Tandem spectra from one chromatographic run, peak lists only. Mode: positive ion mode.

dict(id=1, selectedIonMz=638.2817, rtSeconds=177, peakList={177.0540: 3.3, 221.0506: 6.2, 221.0814: 100.0, 222.0844: 11.8, 579.2110: 23.4, 580.2149: 6.3, 638.2795: 25.2})

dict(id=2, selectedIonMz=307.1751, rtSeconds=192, peakList={91.0551: 1.2, 119.0491: 5.6, 147.0442: 13.2, 157.0397: 1.6, 164.0464: 3.1, 175.0389: 32.2, 176.0429: 1.5, 177.0542: 1.2, 179.0699: 1.6, 207.0653: 28.8, 208.0388: 1.2, 208.0688: 1.6, 235.0600: 1.2, 236.0680: 4.3, 251.0914: 100.0, 252.0952: 5.4})

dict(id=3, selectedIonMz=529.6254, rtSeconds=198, peakList={175.0391: 30.6, 201.0100: 5.9, 207.0654: 100.0, 208.0669: 12.9, 237.0296: 10.6, 287.0548: 33.2, 325.0033: 6.2, 343.0103: 10.6, 361.0213: 31.2, 362.0244: 10.9, 369.1214: 6.9, 379.0335: 30.9, 380.0365: 11.2, 443.0861: 5.6, 469.0414: 9.5, 487.0591: 8.1, 505.0667: 6.1, 506.0706: 7.2})

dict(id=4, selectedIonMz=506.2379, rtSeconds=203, peakList={145.0264: 2.5, 177.0550: 10.2, 221.0804: 100.0, 222.0829: 12.9, 447.1653: 8.3, 506.2330: 4.8})

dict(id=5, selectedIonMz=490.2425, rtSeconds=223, peakList={145.0283: 2.9, 177.0540: 10.9, 178.0588: 2.3, 221.0815: 100.0, 222.0846: 15.5, 431.1721: 6.8})

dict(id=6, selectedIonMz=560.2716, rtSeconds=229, peakList={105.0674: 5.0, 133.0889: 11.9, 161.0959: 30.9, 177.0914: 21.4, 178.0944: 4.6, 189.0911: 8.9, 205.1223: 12.7, 233.1166: 21.5, 251.1286: 4.2, 263.1310: 3.4, 325.1640: 29.1, 326.1666: 4.4, 381.1587: 5.9, 409.1546: 4.3, 501.1972: 100.0, 502.2032: 25.3, 503.1988: 6.2, 560.2704: 70.2})

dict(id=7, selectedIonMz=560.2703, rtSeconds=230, peakList={85.0287: 4.3, 133.0882: 6.6, 141.0173: 7.6, 161.0972: 33.3, 177.0919: 21.2, 189.0911: 12.2, 205.1214: 15.3, 207.1047: 4.7, 233.1201: 4.7, 263.1320: 8.2, 281.1447: 5.2, 325.1606: 17.3, 326.1700: 5.4, 501.1976: 100.0, 502.1967: 29.3, 558.2576: 5.3, 560.2715: 57.1})

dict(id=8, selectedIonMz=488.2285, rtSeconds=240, peakList={192.0796: 3.3, 207.0640: 3.2, 275.1073: 2.9, 307.0983: 7.0, 320.1002: 3.6, 321.1151: 4.1, 324.1015: 4.6, 335.1302: 2.9, 339.1219: 10.8, 396.1226: 6.8, 397.1235: 2.9, 399.1447: 21.7, 400.1481: 7.4, 411.1447: 100.0, 412.1454: 27.0, 413.1467: 3.1, 429.1557: 22.3, 430.1570: 8.1})

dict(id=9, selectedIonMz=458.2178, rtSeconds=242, peakList={137.0594: 3.6, 161.0606: 3.8, 245.0954: 4.1, 277.0857: 6.7, 290.0932: 3.2, 294.0898: 4.6, 305.1144: 3.4, 309.1123: 10.1, 337.1116: 3.2, 349.1062: 3.1, 366.1101: 7.3, 369.1339: 27.3, 370.1385: 6.9, 381.1334: 100.0, 382.1365: 24.5, 383.1376: 3.3, 399.1443: 30.2, 400.1483: 9.6})

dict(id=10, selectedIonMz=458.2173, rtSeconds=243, peakList={147.0816: 3.5, 161.0613: 5.2, 246.0995: 3.4, 277.0900: 8.9, 290.0925: 3.5, 294.0884: 4.0, 305.0849: 3.5, 309.1137: 8.1, 350.1178: 3.6, 366.1114: 8.4, 369.1325: 30.5, 370.1352: 5.8, 381.1346: 100.0, 382.1378: 29.1, 399.1459: 32.6, 400.1484: 6.4, 401.1454: 3.5, 458.2135: 4.1})

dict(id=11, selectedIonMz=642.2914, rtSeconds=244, peakList={151.0376: 4.6, 151.0763: 16.9, 195.0651: 100.0, 196.0696: 8.6, 292.1127: 5.6, 311.1309: 5.6, 321.1100: 5.4, 323.1306: 16.7, 325.1082: 12.8, 325.1454: 7.1, 335.1328: 4.9, 353.1407: 13.0, 354.1374: 4.7, 371.1482: 30.1, 372.1510: 5.6, 583.2178: 22.8, 584.2233: 13.0, 642.2967: 26.8})

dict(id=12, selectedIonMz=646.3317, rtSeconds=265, peakList={131.0491: 12.1, 136.0766: 30.9, 190.1241: 11.2, 207.1497: 13.8, 219.1021: 7.9, 221.0809: 35.6, 248.1276: 6.1, 333.0630: 11.2, 408.2016: 6.1, 530.2639: 7.0, 558.2616: 8.5, 586.2545: 41.6, 587.2590: 10.7, 590.2023: 7.4, 617.3322: 100.0, 618.3364: 43.9, 619.3351: 7.7, 646.3326: 75.5})

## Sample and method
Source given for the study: food metagenome
Acquired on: maXis
Method: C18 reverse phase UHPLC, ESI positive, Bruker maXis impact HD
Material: Grain_mixtures_zoo_foods_other_plant
Setting: solid material, frozen
Extract: ethanol-water (19:1)
Food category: food_source_complex
Dataset: GFOP - Food - Beverage - Data set 1
MassIVE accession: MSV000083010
